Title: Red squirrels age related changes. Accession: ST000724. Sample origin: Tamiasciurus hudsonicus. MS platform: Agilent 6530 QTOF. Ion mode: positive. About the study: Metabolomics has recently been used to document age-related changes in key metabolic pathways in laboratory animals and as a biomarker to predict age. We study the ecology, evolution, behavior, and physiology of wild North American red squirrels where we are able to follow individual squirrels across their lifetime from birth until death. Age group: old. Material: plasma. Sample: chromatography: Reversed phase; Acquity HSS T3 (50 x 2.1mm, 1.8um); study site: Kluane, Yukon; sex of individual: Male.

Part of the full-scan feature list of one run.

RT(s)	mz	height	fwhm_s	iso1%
1373	370.218	5.4e3	4	-
1373	904.742	5.4e3	10	-
1373	910.552	4.9e3	5	-
1373	786.506	4.9e3	4	-
1373	375.233	4.8e3	2	-
1373	808.549	4.5e3	3	-
1373	501.357	4.4e3	3	-
1373	742.467	4.3e3	4	-
1373	495.352	4.2e3	3	-
1373	904.563	4.1e3	7	-
1373	738.457	4.0e3	4	-
1373	688.461	3.9e3	6	-
1373	455.333	3.8e3	7	-
1373	780.519	3.8e3	4	73
1373	854.726	3.7e3	9	-
1373	493.343	3.5e3	4	-
1373	890.561	3.4e3	9	-
1373	487.235	3.3e3	9	-
1373	617.453	3.3e3	4	-
1373	636.446	3.3e3	5	-
1373	791.543	3.2e3	4	-
1373	906.562	3.0e3	7	-
1373	616.437	3.0e3	5	-
1374	284.295	1.4e4	3	-
1374	552.419	1.3e4	3	-
1374	331.263	1.1e4	3	-
1374	710.440	9.0e3	3	48
1374	860.581	7.6e3	3	-
1374	369.212	5.8e3	3	-
1374	353.246	5.6e3	2	-
1374	557.382	4.8e3	3	-
1374	521.356	3.9e3	4	-
1374	387.189	3.4e3	3	-
1374	689.485	2.9e3	3	-
1374	479.359	2.9e3	10	-
1374	168.615	6.6e3	5	-
1374	421.304	5.2e3	3	-
1375	462.293	5.9e3	2	-
1375	435.326	3.3e3	2	-
1375	145.955	1.2e4	3	-
1375	186.981	1.1e4	3	-
1375	99.970	1.0e4	3	-
1375	140.995	9.0e3	3	-
1375	141.959	7.5e3	3	-
1375	101.964	4.0e3	2	-
1375	437.778	3.8e3	2	-
1375	142.990	3.7e3	2	-
1376	419.314	1.5e4	3	27
1376	330.247	5.8e3	8	-
1376	57.071	3.7e3	6	-
1377	337.183	6.8e3	6	-
1377	723.450	5.9e3	5	-
1377	564.397	3.1e3	5	-
1377	828.539	1.8e4	4	51
1377	549.379	1.6e4	3	44
1377	850.530	1.6e4	4	-
1377	870.576	1.5e4	4	51
1377	852.538	1.4e4	4	52
1377	497.355	1.3e4	4	28
1377	545.382	1.2e4	4	-
1377	860.565	1.0e4	2	50
1377	896.564	9.0e3	4	58
1377	931.726	8.8e3	17	64
1377	587.389	8.4e3	7	-
1377	367.217	7.6e3	6	-
1377	691.490	6.6e3	3	53
1377	756.485	6.5e3	4	61
1377	521.376	5.8e3	3	-
1377	746.495	5.7e3	5	47
1377	368.209	5.6e3	9	-
1377	910.569	5.6e3	4	-
1377	895.553	5.3e3	4	-
1377	692.481	5.2e3	5	-
1377	579.415	5.0e3	7	-
1377	780.540	4.9e3	4	-
1377	824.538	4.9e3	4	68
1377	432.195	4.8e3	5	-
1377	657.423	4.8e3	5	60
1377	735.522	4.7e3	5	-
1377	548.371	4.6e3	3	-
1377	491.358	4.6e3	5	-
1377	768.490	4.5e3	4	-
1377	929.724	4.5e3	7	71
1377	495.343	4.4e3	9	-
1377	607.448	4.3e3	4	-
1377	809.553	4.3e3	6	-
1377	867.575	4.2e3	4	-
1377	817.577	4.2e3	6	-
1377	779.537	4.1e3	3	-
1377	536.405	3.9e3	3	-
1377	744.491	3.8e3	4	62
1377	887.586	3.8e3	11	-
1377	435.336	3.7e3	2	-
1377	682.436	3.5e3	4	-
1377	794.524	3.4e3	4	-
1377	730.486	3.4e3	9	-
1377	951.729	3.3e3	20	80
1377	650.448	3.3e3	4	-
1377	820.549	3.3e3	5	-
1377	659.436	3.1e3	7	-
1377	957.707	3.1e3	13	-
1377	928.572	3.1e3	4	-
1377	918.559	3.0e3	8	-
1377	608.446	3.0e3	4	-
1377	718.475	2.9e3	5	-
1377	461.331	2.9e3	5	-
1377	743.512	2.9e3	5	-
1377	829.718	2.9e3	6	-
1377	689.494	2.8e3	13	-
1377	669.451	2.8e3	6	-
1377	772.514	2.8e3	4	-
1378	518.324	1.9e4	3	-
1378	362.237	1.8e4	4	-
1378	378.203	1.7e4	4	-
1378	769.474	1.7e4	3	48
1378	868.566	1.5e4	4	54
1378	317.248	1.5e4	3	-
1378	832.556	1.5e4	4	55
1378	880.563	1.4e4	4	50
1378	544.345	1.4e4	4	-
1378	719.561	1.3e4	4	-
1378	905.754	1.3e4	18	52
1378	615.456	1.2e4	4	-
1378	496.343	1.1e4	14	-
1378	614.439	1.0e4	4	-
1378	339.283	1.0e4	3	-
1378	613.441	9.9e3	4	-
1378	542.324	9.7e3	4	-
1378	894.553	9.1e3	5	56
1378	826.528	9.0e3	4	50
1378	471.361	8.9e3	3	33
1378	519.352	8.7e3	3	-
1378	830.553	8.3e3	4	57
1378	467.206	8.1e3	4	-
1378	848.560	7.8e3	3	-
1378	520.349	7.8e3	6	-
1378	806.554	7.7e3	4	58
1378	561.386	7.6e3	4	40
1378	846.575	7.4e3	4	56
1378	716.463	7.0e3	4	-
1378	267.267	7.0e3	3	-
1378	451.241	7.0e3	4	40
1378	874.566	7.0e3	6	-
1378	853.725	6.9e3	16	-
1378	720.548	6.6e3	3	-
1378	410.215	6.6e3	3	41
1378	925.723	6.4e3	7	64
1378	507.368	6.3e3	3	-
1378	870.751	6.1e3	21	70
1378	884.578	6.0e3	9	55
1378	854.716	5.9e3	4	67
1378	265.252	5.6e3	3	-
1378	796.521	5.6e3	4	-
1378	804.540	5.1e3	5	50
1378	706.488	5.1e3	3	-
1378	786.540	5.0e3	5	-
1378	702.522	5.0e3	4	-
1378	864.567	4.9e3	4	60
1378	441.333	4.9e3	3	-
1378	888.573	4.8e3	5	69
1378	863.704	4.7e3	3	77
1378	788.536	4.7e3	5	52
1378	909.705	4.6e3	3	-
1378	818.577	4.5e3	12	66
1378	729.486	4.3e3	4	-
1378	822.562	4.2e3	2	-
1378	305.243	4.2e3	5	-
1378	857.738	4.1e3	4	-
1378	442.243	4.1e3	3	-
1378	926.562	3.9e3	5	-
1378	565.514	3.9e3	2	-
1378	687.499	3.8e3	3	-
1378	802.536	3.8e3	4	-
1378	899.565	3.7e3	3	-
1378	744.501	3.7e3	7	64
1378	908.553	3.6e3	4	-
1378	923.690	3.6e3	4	-
1378	895.714	3.5e3	4	-
1378	900.715	3.5e3	3	-
1378	935.719	3.5e3	6	-
1378	508.371	3.5e3	4	-
1378	597.431	3.5e3	9	-
1378	934.709	3.4e3	4	-
1378	774.533	3.4e3	3	-
1378	167.070	3.4e3	4	-
1378	481.361	3.2e3	5	-
1378	589.439	3.2e3	5	-
1378	910.766	3.1e3	7	-
1378	480.350	3.1e3	6	-
1378	733.501	3.1e3	3	-
1378	893.727	3.0e3	5	-
1378	591.441	3.0e3	3	-
1378	740.470	3.0e3	2	-
1378	721.532	3.0e3	7	-
1378	919.697	2.9e3	5	-
1378	736.456	1.9e4	3	49
1378	625.586	1.9e4	2	47
1378	878.556	1.7e4	3	-
1378	451.339	1.6e4	2	-
1378	515.388	7.4e3	3	-
1378	625.445	7.0e3	7	-
1378	427.338	6.8e3	3	-
1378	703.553	6.7e3	11	-
1378	892.561	6.4e3	4	59
1378	379.289	6.3e3	6	-
1378	384.207	5.9e3	5	-
1378	873.580	5.0e3	7	-
1378	896.759	5.0e3	11	75
1378	715.484	4.6e3	5	-
1378	646.454	4.3e3	4	-
1378	849.621	4.0e3	5	-
1378	918.711	3.6e3	8	-
1378	891.683	3.6e3	7	-
1378	717.492	3.5e3	8	-
1378	668.448	3.4e3	4	-
1378	645.440	3.1e3	5	-
1378	914.572	3.0e3	4	-
1378	618.459	2.9e3	7	-
1379	643.425	4.4e3	6	-
1379	485.360	3.8e3	4	-
1379	739.475	3.6e3	6	-
1379	882.575	1.4e4	3	53
1379	726.468	7.1e3	5	51
1379	436.804	4.5e3	2	-
1379	295.680	4.3e3	4	-
1379	644.431	4.0e3	3	-
1379	437.315	3.8e3	7	-
1380	557.387	3.2e3	5	-
1380	519.367	9.8e3	3	-
1380	349.273	6.5e3	5	-
1380	333.281	5.5e3	3	-
1380	310.286	5.5e3	3	-
1380	389.202	3.8e3	3	-
1381	312.222	9.0e3	2	-
1381	860.591	8.7e3	8	54
1381	243.211	6.7e3	3	-
1381	565.407	6.3e3	5	-
1381	520.357	4.8e3	3	-
1381	830.561	3.7e3	16	-
1381	181.122	2.9e3	2	-
1381	738.475	4.1e3	3	-
1381	702.546	3.1e3	21	-
1382	716.473	5.4e3	2	-
1382	703.561	4.8e3	9	-
1382	182.969	4.7e3	6	-
1382	489.358	1.7e4	3	32
1382	578.420	1.3e4	4	37
1382	862.586	4.5e3	10	-
1382	449.357	4.4e3	2	-
1382	600.410	4.2e3	2	-
1382	694.950	3.9e3	3	-
1383	409.242	1.5e4	3	29
1383	650.425	8.5e3	4	62
1383	461.331	7.9e3	4	29
1383	309.211	7.1e3	3	-
1383	672.437	6.3e3	3	74
1383	101.965	6.0e3	10	-
1383	414.757	4.3e3	5	56
1383	909.755	3.3e3	7	-
1383	670.455	2.9e3	4	-
1383	647.944	2.9e3	2	-
1383	419.316	1.0e4	5	30
1383	628.413	9.9e3	3	65
1383	423.311	6.8e3	3	-
1383	483.350	6.2e3	5	48
1383	808.528	4.3e3	4	-
1383	625.932	4.1e3	2	104
1383	560.401	3.6e3	4	-
1384	584.380	1.5e4	4	53
1384	453.335	1.3e4	8	33
1384	606.400	1.1e4	3	73
1384	603.916	4.8e3	3	-
1384	358.309	4.7e3	3	-
1384	581.904	4.5e3	3	79
1384	691.509	4.4e3	6	-
1384	728.492	3.5e3	4	55
1384	269.248	1.6e4	3	17
1384	540.357	1.1e4	3	68
1384	872.593	6.7e3	5	52
1384	174.616	5.4e3	3	-
1384	559.890	5.0e3	3	-
1384	537.875	4.9e3	3	71
1384	154.101	3.9e3	4	-
1384	390.224	3.5e3	3	-
1384	174.117	3.4e3	3	-
1384	336.325	2.9e3	3	-
1385	518.352	1.3e4	4	-
1385	517.383	1.1e4	6	-
1385	850.622	6.2e3	7	-
1385	518.847	6.0e3	3	-
1385	287.237	5.1e3	3	-
1385	515.863	4.0e3	3	62
1385	969.680	3.0e3	2	-
1385	394.229	2.9e3	2	-
1385	474.320	8.0e3	3	59
1385	325.310	7.8e3	3	-
1385	337.273	7.0e3	2	-
1385	413.748	6.4e3	3	-
1385	496.831	5.2e3	4	-
1385	908.738	3.3e3	6	-
1385	475.328	3.3e3	7	-
1385	342.337	3.0e3	3	-
1386	116.986	4.8e3	10	-
1386	430.293	4.1e3	3	-
1386	421.330	4.1e3	3	-
1386	133.930	3.6e3	16	-
1386	176.953	3.5e3	15	-
1386	899.725	3.4e3	5	68
1386	478.341	3.3e3	8	-
1386	477.371	3.2e3	6	-
1386	323.256	3.1e3	5	-
1386	452.803	3.1e3	3	-
1386	147.953	2.9e3	11	-
1386	487.372	2.9e3	6	-
1386	898.770	2.9e3	17	-
1386	872.752	2.9e3	10	-
1386	145.955	1.8e4	10	-
1386	99.969	1.5e4	11	-
1386	937.747	1.5e4	11	63
1386	142.991	6.1e3	10	-
1386	793.568	5.7e3	3	-
1386	167.009	4.1e3	8	-
1386	439.319	3.6e3	4	-
1386	849.689	3.3e3	6	-
1386	494.357	3.2e3	4	-
1386	832.575	3.1e3	11	-
1387	140.995	1.4e4	12	-
1387	749.538	5.6e3	3	-
1387	705.517	5.5e3	4	-
1387	379.298	3.7e3	4	-
1387	816.574	1.3e4	6	46
1387	501.359	8.5e3	4	-
1387	182.971	4.9e3	7	-
1387	381.225	3.8e3	2	-
1387	851.623	3.7e3	8	-
1388	436.343	1.0e4	3	37
1388	311.237	9.0e3	3	-
1388	74.097	6.7e3	4	-
1388	617.469	6.5e3	8	43
1388	362.237	6.2e3	2	-
1388	149.023	5.2e3	3	-
1388	604.436	4.7e3	4	50
1388	464.374	4.2e3	4	-
1388	518.235	3.0e3	2	-
1388	113.132	2.9e3	2	-
1388	529.407	5.6e3	3	-
1388	573.436	5.1e3	3	42
1388	820.572	3.8e3	8	-
1388	426.757	3.7e3	13	-
1388	643.288	3.2e3	23	-
1388	569.386	3.1e3	4	-
1389	566.420	1.2e4	4	-
1389	786.568	7.3e3	4	-
1389	350.238	4.2e3	2	-
1389	787.551	2.9e3	15	-
1389	473.243	1.2e4	3	33
1389	455.274	1.0e4	3	-
1389	71.086	9.1e3	4	-
1389	390.290	8.1e3	3	-
1389	241.181	7.9e3	3	-
1389	57.070	6.2e3	4	-
1389	225.649	5.9e3	3	-
1389	399.287	4.9e3	2	-
1389	441.354	4.1e3	2	-
1389	400.276	3.1e3	2	-
1390	129.054	1.3e4	3	-
1390	498.266	1.3e4	3	-
1390	402.356	1.2e4	4	-
1390	269.227	1.0e4	2	-
1390	377.323	1.0e4	3	-
1390	409.275	1.0e4	3	29
1390	147.065	8.8e3	3	-
1390	388.342	7.5e3	4	-
1390	249.185	6.7e3	3	-
1390	356.137	6.0e3	2	-
1390	512.248	3.8e3	3	-
1390	221.153	3.5e3	3	-
1390	177.162	2.9e3	3	-
1390	235.169	1.0e4	3	-
1390	361.307	9.8e3	3	26
1390	181.121	8.4e3	3	-
1390	834.577	4.7e3	4	61
1390	137.132	4.4e3	3	-
1390	526.324	3.8e3	4	-
1390	195.138	3.2e3	2	-
1391	592.436	5.2e3	3	49
1391	874.601	4.1e3	19	-
1391	855.671	3.9e3	3	-
1391	772.551	3.2e3	7	-
1391	440.373	1.2e4	3	-
1391	538.417	6.1e3	3	-
1391	413.748	4.5e3	4	-
1391	352.266	3.9e3	2	-
1392	463.375	8.7e3	3	-
1392	580.431	6.2e3	4	39
1392	187.622	1.7e4	4	26
1392	367.335	1.6e4	3	31
1392	245.226	1.2e4	3	22
1392	385.344	6.8e3	3	32
1392	199.168	4.2e3	3	-
